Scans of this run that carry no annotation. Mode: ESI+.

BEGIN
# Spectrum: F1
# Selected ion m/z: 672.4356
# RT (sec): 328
#MZ;I
99.1142;3.2
147.1384;3.6
155.0666;3.3
177.1102;3.6
189.1018;5.3
237.0995;3.5
309.2018;3.1
320.1799;3.0
337.1035;4.2
375.3177;2.9
407.2896;2.9
431.0620;3.0
431.7974;3.5
432.9659;2.9
589.4297;11.5
590.4373;4.0
590.8785;3.4
607.1263;3.3
617.1376;3.2
633.5382;3.1
657.7479;3.4
669.3527;3.6
669.4377;6.2
669.4901;3.2
669.5197;3.6
669.9563;14.9
670.3625;8.4
670.4528;16.8
672.4364;100.0
END

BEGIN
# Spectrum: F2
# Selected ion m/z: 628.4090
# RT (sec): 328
#MZ;I
89.0536;4.0
117.0878;1.4
133.0817;7.1
135.0812;1.1
149.0549;1.1
171.1011;1.1
175.1318;1.3
177.1097;2.8
189.1628;1.1
221.1391;1.5
265.1641;1.1
276.1551;1.8
313.3123;2.0
314.3029;1.1
322.2458;1.1
366.2767;1.3
423.3201;1.1
498.2071;1.1
545.4011;3.6
617.4184;2.9
617.9104;1.6
624.0449;1.8
624.9647;1.1
625.0331;1.8
625.4164;1.7
625.4461;2.4
625.4753;2.6
625.9265;6.8
626.3316;1.9
626.4338;6.6
626.8453;3.0
628.4069;100.0
END

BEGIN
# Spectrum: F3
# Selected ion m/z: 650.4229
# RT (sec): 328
#MZ;I
89.0522;1.1
133.0829;3.8
137.1057;1.2
144.0703;1.0
169.1189;1.1
176.1004;1.1
177.1185;2.0
259.0292;1.1
276.1516;1.0
302.2111;1.1
304.1496;1.3
337.1047;100.0
338.1075;22.2
339.1111;1.7
355.7146;1.3
366.2682;1.0
611.4072;1.1
633.1072;1.1
645.4907;1.1
646.7272;1.8
647.3447;14.9
647.4693;38.6
647.9335;2.3
648.2487;1.3
648.3444;6.9
648.4737;21.8
648.8523;1.4
650.4226;37.3
END

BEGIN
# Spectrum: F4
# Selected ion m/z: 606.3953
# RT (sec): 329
#MZ;I
89.0528;1.7
112.1144;1.2
117.0812;1.5
122.0568;1.0
133.0780;4.8
155.0648;1.7
166.0842;3.5
175.0955;1.0
177.1209;1.2
202.1250;1.1
210.1093;1.3
217.1027;1.6
253.1796;1.0
261.1016;1.2
327.2045;1.3
365.1434;1.7
428.2719;1.1
432.3125;1.0
470.0403;1.4
479.2626;1.1
540.2923;1.7
551.3929;1.0
570.1257;1.1
593.3176;1.6
595.4006;2.0
602.3750;1.9
602.7034;3.0
603.0328;3.0
603.3714;4.5
603.4435;83.9
603.9155;6.7
604.3206;2.1
604.4462;29.9
604.8084;1.5
604.8417;1.1
606.3956;100.0
END

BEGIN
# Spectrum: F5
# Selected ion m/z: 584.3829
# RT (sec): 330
#MZ;I
89.0511;2.5
117.0843;1.9
123.0421;2.0
124.0737;2.0
133.0796;1.6
177.1067;2.3
199.1185;1.9
234.0222;2.1
234.1348;1.7
240.1137;1.9
265.1637;1.9
299.1267;1.9
300.6905;1.6
333.1634;1.7
341.2264;1.5
366.2671;1.7
378.2160;2.5
385.7828;1.8
386.7383;2.1
463.1468;1.6
463.2812;1.9
523.3408;2.0
545.3225;3.1
573.3901;3.0
580.0338;2.2
580.8752;1.8
581.2773;2.3
581.3722;3.0
581.4205;2.6
581.8669;2.3
581.9122;1.6
582.4037;4.3
584.3822;100.0
END

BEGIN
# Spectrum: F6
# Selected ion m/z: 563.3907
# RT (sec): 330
#MZ;I
85.0931;4.6
89.0545;6.3
111.0753;6.3
127.1512;5.1
144.0724;4.6
165.0848;12.1
166.0879;11.1
167.1454;6.0
201.1261;4.6
207.0981;13.4
207.1341;100.0
208.1001;6.8
208.1311;6.0
221.1360;5.0
247.2395;5.6
249.1435;6.0
251.1173;14.6
265.2574;32.8
266.1474;17.4
267.1509;22.6
283.2600;7.1
298.1374;36.3
311.2910;9.1
313.2679;7.0
338.2339;5.1
409.2442;6.6
410.2649;8.4
529.4932;5.2
551.8781;5.8
559.3953;4.7
560.4196;47.5
561.1216;5.6
561.3150;4.7
561.3928;22.4
561.4316;10.2
561.8535;5.1
END

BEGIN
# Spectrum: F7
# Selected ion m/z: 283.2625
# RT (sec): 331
#MZ;I
83.0789;58.8
85.0563;27.1
85.0950;22.4
96.0830;28.2
97.0547;27.1
97.1006;28.2
99.1107;20.0
101.0550;34.1
115.0737;35.3
116.1061;30.6
129.1010;22.4
135.1163;94.1
137.1101;23.5
139.1092;78.8
143.1003;24.7
149.1231;28.2
150.1326;41.2
153.1238;72.9
157.1239;68.2
163.1338;21.2
163.1455;28.2
167.1405;50.6
171.1359;37.6
172.1639;22.4
177.1618;29.4
188.1495;28.2
195.1738;22.4
195.1850;28.2
200.1654;20.0
223.2018;22.4
233.8736;18.8
247.2445;71.8
248.2335;35.3
265.2458;100.0
266.2617;95.3
281.1380;20.0
END

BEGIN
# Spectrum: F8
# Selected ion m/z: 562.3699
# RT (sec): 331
#MZ;I
124.0402;2.7
144.1052;2.5
165.0849;5.8
177.1110;2.9
191.1078;2.5
207.0977;9.6
207.1345;47.2
208.0998;2.3
208.1358;4.9
227.1294;3.6
228.1655;2.5
245.1352;4.5
249.1418;8.0
251.1259;16.7
254.1413;2.9
265.2510;4.2
266.1509;10.6
267.1528;12.4
298.1387;14.7
309.2828;7.4
310.3072;5.1
311.2910;2.9
313.2729;3.9
379.2851;3.5
395.2400;6.0
409.2607;4.5
483.3688;5.8
485.3716;3.6
491.3514;2.5
497.5347;2.5
548.4006;3.2
551.3961;2.8
559.4225;20.2
560.3699;7.1
560.4305;8.1
562.3691;100.0
END

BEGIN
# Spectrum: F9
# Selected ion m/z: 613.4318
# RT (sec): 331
#MZ;I
88.0437;3.5
117.0866;2.5
123.0569;3.2
135.1087;2.7
137.0740;2.4
147.1207;3.1
149.0566;4.3
159.0950;3.0
173.0787;3.3
189.1235;3.9
216.1205;3.2
223.0647;3.7
239.1636;3.1
261.2160;2.4
308.9069;2.7
310.2783;4.7
319.2166;2.5
356.0815;3.3
379.3290;3.0
427.3601;6.9
469.3652;3.8
561.3658;2.8
567.4177;3.0
572.2162;3.1
609.4649;2.6
609.9116;2.6
610.3246;10.7
610.4112;3.9
610.4728;2.8
610.9125;3.1
611.0264;3.0
611.2899;6.0
611.3320;2.5
611.3961;7.1
611.4315;11.0
613.4279;100.0
END

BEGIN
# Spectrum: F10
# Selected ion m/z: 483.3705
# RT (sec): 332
#MZ;I
89.0518;2.4
97.0604;2.6
97.0977;2.3
123.0808;1.9
129.0457;2.0
133.8934;1.9
171.0753;2.0
171.1045;4.5
172.1056;2.7
181.1024;2.4
189.1104;6.8
201.1490;1.9
209.1581;2.5
227.1221;2.6
239.2374;4.9
240.2434;6.4
241.1035;2.0
246.1631;2.7
247.1364;2.2
257.1884;2.3
275.2000;2.0
293.0952;2.4
305.1701;2.1
307.2033;1.9
307.2293;2.1
332.9888;2.3
374.9622;3.1
392.1790;2.0
398.9803;2.4
417.3691;2.0
464.3803;2.2
467.3819;3.0
473.1762;2.0
480.3343;2.4
481.3500;100.0
483.3697;95.5
END

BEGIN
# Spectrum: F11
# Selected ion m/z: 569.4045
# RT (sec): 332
#MZ;I
89.0529;5.2
93.0651;5.3
107.0754;4.7
113.0909;4.1
137.1324;4.1
183.0472;4.0
211.0953;3.3
213.1634;3.5
223.1323;4.1
236.2453;4.0
239.1344;5.6
239.1784;3.5
254.8668;4.1
266.2474;4.6
276.1690;3.8
293.2080;3.5
309.1636;4.4
314.2766;4.0
349.1830;5.0
365.1403;5.5
436.7209;4.9
438.2003;4.6
454.3423;4.6
461.1883;5.9
496.3586;3.5
510.8281;4.3
520.2632;3.6
525.8470;3.5
549.4118;4.9
551.3425;3.5
566.3705;6.5
566.4243;5.2
566.6252;3.6
567.3085;5.5
567.4326;12.3
569.4035;100.0
END

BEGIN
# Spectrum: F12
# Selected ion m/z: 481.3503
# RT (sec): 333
#MZ;I
91.0877;3.0
131.1135;2.1
139.1011;2.1
149.0572;2.1
157.0263;1.9
171.1093;2.1
173.0780;2.5
191.0309;2.5
222.1431;2.9
225.1738;2.5
227.1187;1.7
234.1662;3.4
236.0885;3.2
239.2413;3.3
265.1603;1.7
277.1646;2.1
295.2617;2.1
309.2194;1.7
318.1889;2.6
324.1243;1.8
325.2487;2.1
365.1647;2.8
405.2975;1.7
412.1910;2.1
429.3581;1.9
435.3351;2.0
443.3501;1.7
446.3559;1.7
453.2408;1.9
461.3008;1.8
462.1218;2.1
464.3766;2.6
478.3441;4.0
478.3742;6.6
479.3501;10.8
481.3518;100.0
END

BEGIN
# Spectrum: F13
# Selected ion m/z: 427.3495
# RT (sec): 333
#MZ;I
123.1138;17.1
143.0658;5.8
147.1109;15.5
149.0590;10.2
159.1124;5.5
161.0854;6.7
173.1162;5.3
181.1204;6.9
183.1118;8.9
185.1346;6.7
191.1070;7.1
191.1732;8.2
197.1394;6.2
217.1887;6.4
219.2206;5.3
223.1677;9.8
227.1857;5.8
253.2081;6.4
265.2563;12.9
285.2504;6.9
309.1347;6.0
313.2908;6.0
357.2780;5.8
364.3079;6.0
369.2765;5.3
371.3035;8.4
381.3143;9.3
383.3238;12.4
388.2586;8.2
389.3267;6.4
408.3753;8.4
425.2133;10.6
425.3065;11.5
425.3434;36.1
425.3820;21.3
427.3443;100.0
END

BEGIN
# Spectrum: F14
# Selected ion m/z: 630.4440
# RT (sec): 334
#MZ;I
81.0636;8.6
115.0705;13.2
117.0868;64.6
137.1005;11.0
157.1058;14.8
175.1325;36.6
176.1301;12.1
185.1101;11.9
186.1215;100.0
189.1146;15.6
206.1373;15.9
213.1658;11.9
215.1421;77.1
233.1752;31.3
244.1656;20.0
273.1914;20.0
291.2209;8.4
331.2151;9.5
337.1067;8.1
407.3619;10.1
423.3654;14.1
425.3362;10.4
425.3854;9.9
430.3041;8.4
440.3557;9.0
443.3486;10.1
443.3846;8.6
446.2731;8.1
447.3057;13.4
505.3300;13.7
567.4398;8.1
627.3942;9.0
627.4620;35.0
628.4001;19.4
628.4521;22.5
630.4421;20.7
END

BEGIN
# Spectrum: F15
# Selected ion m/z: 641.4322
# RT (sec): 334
#MZ;I
95.0792;3.9
117.0873;3.5
124.0753;5.8
133.0597;3.3
141.0876;3.3
149.0650;3.1
152.0974;3.6
177.1506;3.5
206.1949;4.8
217.0941;3.4
245.1310;3.5
252.1623;5.8
269.1065;3.3
271.1981;3.6
277.1053;3.3
283.2542;3.8
296.2603;3.4
325.1932;5.0
327.2200;3.6
337.1034;8.4
441.1454;3.5
445.3339;3.5
472.8254;3.8
483.3591;3.8
540.3676;3.6
583.3693;3.5
601.3228;4.1
637.6973;3.3
638.4377;7.3
638.5159;11.1
639.3267;3.9
639.4006;9.5
639.4592;8.0
639.5197;6.0
639.8925;4.8
641.4326;100.0
END

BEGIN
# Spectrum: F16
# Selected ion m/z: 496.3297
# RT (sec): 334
#MZ;I
85.0972;11.0
97.0953;11.5
123.1104;10.1
139.1067;12.4
155.0163;11.0
156.1079;10.1
157.0043;10.5
169.0712;11.5
169.1180;10.5
177.0830;11.0
177.1253;10.5
183.0997;14.4
183.1735;11.5
189.1087;10.1
199.1496;10.5
203.1257;11.5
248.1328;13.4
249.2268;29.2
261.2318;17.7
266.2460;10.5
277.2128;29.7
287.2346;11.0
295.2283;27.8
308.2962;14.8
323.3070;10.5
347.6761;12.0
371.7769;11.0
382.2702;18.7
419.3536;11.5
422.3402;10.5
451.1137;12.4
475.3739;14.8
476.8474;13.9
477.3168;12.0
493.3613;31.6
496.3301;100.0
END

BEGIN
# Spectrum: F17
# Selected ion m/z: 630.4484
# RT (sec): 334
#MZ;I
81.0247;60.8
87.0366;24.8
99.0762;30.1
101.0926;24.8
117.0876;83.0
156.0932;28.1
157.1029;68.0
158.1252;23.5
163.1442;26.8
175.1305;54.9
185.1086;26.1
186.1207;66.6
195.0950;37.9
244.1638;100.0
273.1947;42.5
293.2022;37.2
337.1044;30.1
373.1013;28.7
389.2550;52.9
425.3441;60.8
439.3564;29.4
443.3582;23.5
469.3330;26.8
495.7969;26.1
505.3412;35.3
506.3380;25.5
512.3751;23.5
563.3764;26.8
571.4022;35.9
609.4487;29.4
621.3772;23.5
621.4219;37.9
627.4238;38.6
627.4683;75.8
628.4609;56.8
630.4395;37.9
END

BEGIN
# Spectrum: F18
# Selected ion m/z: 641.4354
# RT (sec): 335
#MZ;I
117.0887;5.2
137.0132;5.6
153.0885;3.6
164.0757;4.5
175.1248;4.8
181.1177;6.2
189.1145;3.4
195.1206;4.0
195.1492;4.6
204.1518;3.4
217.1161;5.7
235.7883;3.3
245.1373;3.4
273.1801;4.0
325.1959;6.1
344.2326;4.6
389.2292;4.1
391.3050;3.6
420.7135;3.6
455.7701;3.4
473.2458;4.1
482.3603;4.3
483.3641;3.6
486.3666;4.3
499.9496;3.8
554.8593;3.7
620.4487;6.0
621.4294;4.1
623.4601;4.6
637.4994;5.6
638.4618;6.2
638.4934;7.8
638.9622;3.7
639.3851;10.8
639.4638;4.5
641.4367;100.0
END

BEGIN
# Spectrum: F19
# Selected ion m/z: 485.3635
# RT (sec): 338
#MZ;I
109.0904;5.0
184.1353;5.6
193.0901;5.2
193.1199;5.4
199.1333;4.5
209.1143;3.7
217.0929;4.3
227.1771;4.5
229.0834;3.7
259.1688;5.6
272.2477;3.9
285.0193;3.9
290.2648;4.3
293.2869;4.3
299.2064;4.1
300.6867;5.0
327.3056;4.3
339.2505;3.7
369.1439;3.7
373.2825;7.8
409.3409;7.2
409.3899;4.5
410.2742;4.7
414.2162;3.7
431.2904;3.9
441.3267;3.7
442.3314;5.4
451.3622;3.9
453.3298;4.1
469.4047;4.5
482.3842;4.5
482.8836;3.7
483.2903;4.1
483.3498;13.6
483.3837;8.5
485.3666;100.0
END

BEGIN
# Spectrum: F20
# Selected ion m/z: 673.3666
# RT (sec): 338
#MZ;I
76.0425;8.2
137.1028;17.5
141.0827;7.6
163.0710;7.4
188.0980;8.5
191.1228;8.2
193.0855;9.0
215.1598;10.1
223.0804;8.5
248.1716;7.6
283.1757;7.6
293.2278;10.1
314.2633;7.4
317.8537;7.9
337.1063;27.6
350.8280;7.1
365.1350;34.2
373.2549;7.4
390.1696;7.1
394.2475;8.7
395.1467;7.6
398.2388;7.4
407.1911;9.0
409.3500;10.4
412.3338;9.3
510.3477;9.8
635.4423;7.4
653.4829;8.2
669.9651;7.6
670.4472;66.4
670.6281;8.2
670.9537;78.7
671.0085;23.8
671.0819;22.4
671.4574;47.5
673.3640;100.0
END

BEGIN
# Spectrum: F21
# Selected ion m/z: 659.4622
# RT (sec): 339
#MZ;I
117.0872;80.1
157.0990;26.5
175.1298;31.1
186.1210;68.9
206.1410;24.0
215.1591;31.6
227.1364;19.9
235.1562;27.5
244.1655;25.5
247.1528;40.3
247.8285;18.4
266.8434;39.3
267.1736;23.5
273.1671;18.4
273.1824;19.9
293.2105;17.9
302.2038;39.3
305.1635;33.2
337.1097;21.9
351.2235;17.9
371.2461;20.4
380.2444;29.6
380.7467;23.0
383.2285;38.3
397.2078;18.4
408.2688;20.9
408.7371;25.0
438.2936;34.2
496.3434;37.7
641.4344;25.5
656.0726;44.4
656.4202;64.8
656.7589;21.9
657.3902;22.4
657.4904;100.0
659.4609;33.2
END

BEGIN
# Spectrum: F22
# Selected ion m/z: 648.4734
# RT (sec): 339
#MZ;I
87.0351;1.5
99.0770;1.1
99.1095;1.1
108.0819;2.7
117.0594;1.1
117.0855;10.7
137.1033;2.9
166.1258;3.9
175.1298;6.3
197.2272;1.1
200.1208;1.1
205.1572;1.3
232.9871;1.7
233.1741;5.4
234.1810;1.1
262.1986;2.0
291.1952;1.4
292.2388;1.1
297.0030;1.2
329.7285;1.2
333.2347;1.1
335.0471;1.9
337.0551;2.3
337.1049;100.0
338.1051;13.7
339.1059;1.7
351.1979;1.7
353.2198;1.2
365.1224;1.1
465.3425;1.7
645.3710;1.2
645.4327;1.3
645.4965;2.1
646.4118;2.2
646.5006;1.2
648.4816;1.3
END

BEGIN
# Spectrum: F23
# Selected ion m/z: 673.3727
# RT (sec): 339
#MZ;I
125.1247;6.1
141.1229;6.8
162.9952;5.1
164.0715;6.1
204.1514;5.3
215.0209;4.9
217.1084;5.9
233.1697;7.6
234.1511;5.9
337.1050;5.7
341.1443;4.8
365.1367;18.2
406.3152;8.4
407.1975;8.4
423.3665;5.1
456.2065;5.1
481.2667;4.8
507.4374;8.2
528.3876;6.1
547.4370;6.3
554.9061;5.1
573.3161;8.0
599.3130;5.5
617.2886;4.8
639.4858;6.5
670.3338;5.1
670.4616;100.0
670.5561;7.6
670.7040;5.7
670.7552;20.9
670.9576;79.3
671.1050;9.7
671.2036;5.1
671.4584;73.6
671.7557;7.6
673.3669;58.7
END

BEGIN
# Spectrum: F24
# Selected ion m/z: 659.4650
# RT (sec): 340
#MZ;I
81.0264;16.8
87.0389;29.8
99.0755;18.1
101.0885;18.1
117.0863;55.5
175.1301;60.1
177.1206;21.9
186.1197;23.5
206.1356;26.5
215.1422;32.3
216.1492;21.0
233.1735;37.4
244.1651;60.9
247.1572;18.9
284.8754;16.8
291.2227;33.2
305.1572;19.3
331.2045;16.8
350.2215;17.2
380.2324;18.1
383.2048;45.4
401.2205;28.6
435.1954;17.2
438.2900;37.0
447.2912;17.2
483.3657;21.4
505.3340;22.3
639.4484;34.4
639.5106;18.1
656.0893;26.9
656.4129;60.1
656.5316;40.3
656.7414;31.9
657.3990;34.0
657.4891;100.0
659.4612;38.6
END

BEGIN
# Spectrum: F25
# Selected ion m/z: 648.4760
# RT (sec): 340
#MZ;I
108.0794;9.7
115.0705;3.0
117.0869;5.8
118.0902;1.7
134.0889;1.3
137.1027;5.6
159.1398;1.7
166.1237;1.9
173.0531;1.1
173.1169;1.7
175.0966;1.6
175.1311;13.2
176.1292;1.1
188.1095;1.7
193.1152;1.2
195.1467;1.2
195.8020;1.4
204.1528;1.7
224.1644;1.2
232.9819;1.2
233.1746;3.1
235.1686;1.1
238.2175;1.2
262.1946;3.0
291.2286;1.5
293.1904;1.1
337.1039;100.0
338.1090;10.8
339.1064;1.1
347.2286;1.1
349.2555;1.2
443.3448;1.6
483.3410;1.2
645.4169;2.0
645.4756;3.0
646.4445;1.8
END

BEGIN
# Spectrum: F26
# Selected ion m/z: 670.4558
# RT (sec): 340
#MZ;I
76.0692;3.9
108.0789;4.2
117.0868;9.8
175.1431;6.6
186.1218;7.5
196.1404;4.8
211.1263;3.7
215.1446;7.1
233.0721;4.1
233.1836;5.9
302.2007;3.7
321.2394;4.1
325.1922;3.9
331.2543;3.9
352.7806;3.9
370.4338;3.7
383.2066;3.9
389.2540;7.5
393.3448;3.7
427.3524;6.4
457.2758;3.9
568.4241;4.0
573.4902;4.0
634.0671;4.4
656.5350;4.1
667.1086;4.1
667.4583;47.3
667.6653;9.4
667.7820;20.8
667.9670;9.6
668.1210;13.2
668.4397;11.4
668.5037;16.8
668.6124;5.4
668.7810;4.6
670.4554;100.0
END

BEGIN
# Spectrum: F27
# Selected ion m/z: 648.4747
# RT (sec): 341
#MZ;I
87.0382;1.6
89.0546;1.7
99.0752;1.3
101.0543;1.2
101.0911;3.3
108.0774;4.4
117.0869;17.9
118.0887;1.8
137.1027;11.9
159.1307;1.2
166.1255;6.5
173.1162;1.2
175.1307;12.6
195.1431;1.6
204.1505;3.7
233.0738;1.1
233.1738;7.1
234.1739;2.1
249.1438;1.5
291.2068;3.1
301.2748;1.1
335.1796;2.6
337.1036;100.0
338.1094;15.7
339.1042;1.1
349.2596;1.1
453.2526;1.1
459.3287;1.6
479.3515;1.2
483.3525;2.0
507.3330;1.8
599.4365;1.5
633.5934;1.2
645.4512;3.8
645.4761;3.7
646.4749;2.7
END

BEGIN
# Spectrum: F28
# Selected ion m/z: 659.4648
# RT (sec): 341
#MZ;I
99.0817;11.6
115.0702;15.9
117.0851;41.6
157.0969;22.5
175.1291;33.5
176.1359;12.7
186.1228;77.4
206.1362;13.3
215.1441;42.8
233.1743;25.4
235.1572;21.4
244.1752;12.4
247.8220;16.5
273.1829;30.3
291.2165;13.3
302.2092;23.4
313.1963;15.9
331.2285;12.4
351.7303;12.7
380.2454;22.3
389.2534;30.3
402.2317;12.7
409.2711;26.6
410.7713;12.1
429.2913;13.0
437.2805;15.0
438.2909;21.7
447.2922;22.5
448.2978;19.4
524.3382;16.5
561.3582;15.3
563.3844;25.4
583.9192;14.2
621.4122;29.8
639.4510;22.0
657.4886;100.0
END

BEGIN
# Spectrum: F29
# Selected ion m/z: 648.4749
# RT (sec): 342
#MZ;I
87.0373;3.9
99.0744;4.0
101.0897;6.8
108.0811;6.5
115.0693;5.6
117.0866;11.0
133.0836;2.3
137.1053;4.6
157.1187;4.4
159.1310;1.3
166.1254;5.6
175.1291;11.6
176.1341;1.3
186.1176;1.5
195.8098;1.5
204.1566;5.3
215.1436;2.4
217.1786;2.3
224.1655;1.7
233.1727;9.0
245.1412;1.3
249.1434;1.4
262.2012;1.8
291.2092;2.8
311.1010;1.4
320.7386;1.4
337.1040;100.0
338.1078;14.3
347.2410;1.6
459.3193;1.6
465.3475;1.8
483.3445;3.0
567.3008;1.5
645.4161;1.6
645.4712;2.6
646.4331;2.4
END

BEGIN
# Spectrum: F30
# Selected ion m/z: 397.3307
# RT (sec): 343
#MZ;I
81.0637;4.4
107.0800;6.3
125.0938;4.6
130.9892;5.8
132.0974;6.3
145.1000;7.5
151.1439;4.4
158.0982;4.0
159.1212;5.8
191.1771;4.4
197.0617;3.8
199.1470;4.4
201.1558;5.8
203.1770;4.8
213.1597;3.6
215.1803;3.3
251.1783;3.3
256.2145;3.5
263.0496;5.0
267.2735;3.5
279.2299;3.6
289.2778;3.6
305.2697;3.8
337.0988;7.3
337.1661;3.8
347.0268;4.0
372.2099;4.2
377.3470;4.0
379.2362;3.3
380.2505;4.2
380.3276;5.0
387.0069;4.2
388.7816;4.6
395.3270;4.4
395.3739;27.6
397.3294;100.0
END

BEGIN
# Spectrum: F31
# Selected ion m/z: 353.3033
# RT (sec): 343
#MZ;I
75.0197;2.4
111.0506;2.8
111.0745;2.9
111.1127;3.3
113.0741;2.8
147.0792;5.2
149.1015;2.8
154.1277;3.3
159.1144;2.8
179.1816;2.9
181.0000;3.2
205.0341;2.8
215.1729;2.6
219.2043;2.0
263.2336;4.0
285.0265;2.3
289.2710;2.9
295.2730;2.9
308.0632;3.3
331.3041;11.1
332.2973;3.8
339.3091;2.7
349.3173;7.2
351.1497;2.6
351.1861;7.2
351.3224;3.3
353.3029;100.0
END

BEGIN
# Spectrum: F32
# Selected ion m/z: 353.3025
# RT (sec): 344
#MZ;I
81.0658;5.7
83.0782;5.7
89.0544;3.8
97.0592;4.4
113.0698;4.0
125.1292;4.9
131.0880;7.9
149.1284;2.9
177.0795;6.2
187.1217;3.5
188.8927;5.1
210.1048;4.2
218.1993;3.1
220.2106;6.4
237.1884;3.1
265.2563;3.1
266.2796;3.3
267.0120;3.5
272.2388;4.0
291.2059;4.8
295.2497;2.9
295.2729;4.0
313.2875;19.4
324.1953;3.1
329.2805;3.5
331.3019;30.9
332.3005;7.5
340.4027;3.7
351.1244;3.3
351.1769;10.1
351.2103;13.0
353.3008;100.0
END

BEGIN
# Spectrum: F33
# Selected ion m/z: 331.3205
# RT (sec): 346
#MZ;I
83.0806;8.9
85.0954;100.0
86.1007;3.9
97.0950;3.8
98.0992;3.6
99.1111;31.2
100.9674;1.4
101.0878;2.2
111.1064;4.0
113.1275;24.1
117.0880;6.8
126.1322;1.8
127.1434;26.8
129.0800;2.8
135.0997;6.0
141.1578;20.9
142.1646;3.4
154.9605;2.3
155.0841;2.5
155.1748;5.9
192.1886;1.7
197.1910;2.4
197.2200;6.2
198.2338;5.1
205.1205;1.6
225.1651;1.7
255.2660;10.1
265.7903;1.3
314.3067;1.6
329.2513;2.3
331.3217;1.4
END

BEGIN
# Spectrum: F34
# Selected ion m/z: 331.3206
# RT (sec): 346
#MZ;I
83.0813;3.6
85.0958;100.0
86.0981;6.6
97.0950;3.7
99.0755;2.4
99.1118;44.7
100.1148;9.5
101.1219;1.8
111.1122;6.1
113.1275;29.4
114.1329;3.0
117.0864;8.2
125.1293;3.5
127.1436;38.1
128.1485;1.5
135.0970;4.5
139.1438;3.7
141.1597;17.8
141.9789;1.6
142.1602;5.0
149.0557;5.9
155.1326;1.6
155.1741;8.4
171.9771;3.7
195.1387;1.7
197.2236;22.8
198.2235;2.0
214.2261;1.8
248.1427;1.7
249.0833;1.7
255.2694;9.5
256.2628;3.0
298.1444;1.9
299.1848;1.8
313.3084;2.3
318.1305;1.9
END

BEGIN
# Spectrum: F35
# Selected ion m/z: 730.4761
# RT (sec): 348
#MZ;I
87.0395;3.4
89.0548;1.6
108.0810;3.0
127.1444;2.0
133.0829;1.8
137.0986;2.1
166.0893;1.6
175.1321;2.1
177.1079;1.8
200.1228;1.8
215.1217;1.7
221.1363;2.4
227.1799;1.7
232.1308;2.5
233.0652;2.0
233.1536;1.6
234.8318;1.7
243.1437;1.8
244.1650;1.9
254.1793;1.7
291.0367;1.6
291.2254;1.7
318.8120;2.0
333.2155;1.7
391.3375;1.8
439.3635;2.2
455.3387;1.6
576.5953;1.5
681.6743;1.7
719.4808;2.1
727.4677;2.8
727.5657;2.6
727.9958;10.5
728.4590;4.9
728.5111;9.9
730.4783;100.0
END

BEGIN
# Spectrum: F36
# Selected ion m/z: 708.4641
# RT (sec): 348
#MZ;I
89.0537;2.7
115.0704;1.5
124.0775;1.3
144.0723;1.4
147.1102;1.4
163.1004;1.4
171.0928;1.5
175.1336;4.4
177.1090;3.7
221.1391;2.6
232.1297;1.5
261.0533;1.3
261.1004;1.5
286.1485;1.6
315.1341;1.5
337.1133;1.6
356.7864;1.3
365.1357;30.6
366.1439;5.3
382.2936;1.4
422.3371;1.6
505.3669;1.5
514.9124;1.3
569.3090;1.4
667.2231;1.3
705.4211;1.4
705.4616;4.0
705.5323;1.7
705.9827;7.8
706.4846;6.8
706.5984;3.0
708.4637;100.0
END

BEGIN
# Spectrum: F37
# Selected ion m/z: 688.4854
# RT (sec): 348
#MZ;I
81.0240;2.2
87.0371;1.8
99.0780;3.5
115.0693;2.6
117.0860;3.8
118.0876;1.8
157.0995;3.1
157.1161;2.5
166.1313;1.2
175.1334;3.6
186.1205;4.9
195.1225;1.5
214.1302;1.6
215.1435;6.2
233.1772;2.4
244.1671;4.7
255.1592;1.5
267.8415;1.3
273.1885;1.6
313.1968;2.5
371.2353;1.4
389.2581;2.5
447.2978;3.0
486.2840;1.3
505.3445;1.4
561.3597;1.2
563.3863;1.2
621.4219;2.2
622.4952;1.7
679.4516;2.0
680.4606;1.2
685.4508;1.8
685.4951;3.6
686.4512;100.0
686.9518;75.6
END

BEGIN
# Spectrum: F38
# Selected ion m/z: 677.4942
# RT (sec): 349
#MZ;I
87.0402;2.7
99.0748;4.7
101.0923;8.3
108.0814;12.8
115.0709;8.9
117.0853;16.3
118.0919;2.5
133.0837;4.9
137.1019;12.8
157.1176;6.8
166.1243;4.8
173.1130;2.2
175.0786;2.3
175.1292;28.9
176.1342;3.0
177.1098;2.3
188.0995;2.4
195.1448;7.0
204.1519;8.2
210.1176;6.0
233.1715;23.0
234.1742;2.3
253.1960;3.5
254.1464;5.1
262.1926;9.1
291.2220;5.6
309.2295;6.5
337.1038;41.6
338.1071;9.3
358.2672;3.3
365.1355;100.0
366.1424;21.6
367.2615;3.5
425.3208;3.5
674.4243;3.1
675.4716;9.1
END

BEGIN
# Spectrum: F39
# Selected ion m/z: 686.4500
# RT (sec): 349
#MZ;I
81.0225;1.9
99.0782;4.6
117.0871;5.5
157.1018;5.4
175.1281;3.5
185.1157;2.8
186.1208;8.9
197.1078;2.0
214.1306;2.2
215.1463;6.7
233.1717;2.6
243.1542;5.7
244.1670;5.9
273.1887;3.6
291.2202;1.7
302.2086;2.8
331.2294;4.2
387.2430;2.2
389.2498;2.5
447.2903;5.1
503.3138;1.9
505.3349;2.5
506.3413;1.8
561.3566;2.3
563.3751;2.1
564.3769;1.5
675.4720;2.1
679.4537;1.8
683.4384;2.1
683.4889;2.5
683.9720;4.9
684.4810;7.9
686.4508;100.0
END

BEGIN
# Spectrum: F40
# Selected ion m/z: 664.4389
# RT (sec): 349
#MZ;I
80.0469;1.6
89.0527;1.7
97.0976;1.8
108.0820;2.3
117.0872;4.1
177.1072;1.9
177.1285;2.3
211.0921;2.0
213.7787;1.3
233.1699;2.8
247.8308;2.7
286.8577;1.9
306.2082;1.3
329.1837;1.3
337.1005;3.9
380.2390;3.0
387.2422;1.4
409.2261;1.6
422.2517;1.6
468.1552;1.4
481.0385;1.3
485.3032;2.3
554.8765;2.1
643.5844;1.6
652.4238;1.4
653.4628;1.5
661.4136;1.8
661.4896;2.1
661.9650;8.8
662.4705;7.9
662.5526;2.1
664.4356;100.0
END

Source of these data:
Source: Homo sapiens
MS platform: maXis
Material: skin
Clinical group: healthy
Dataset: DrugMetabolism
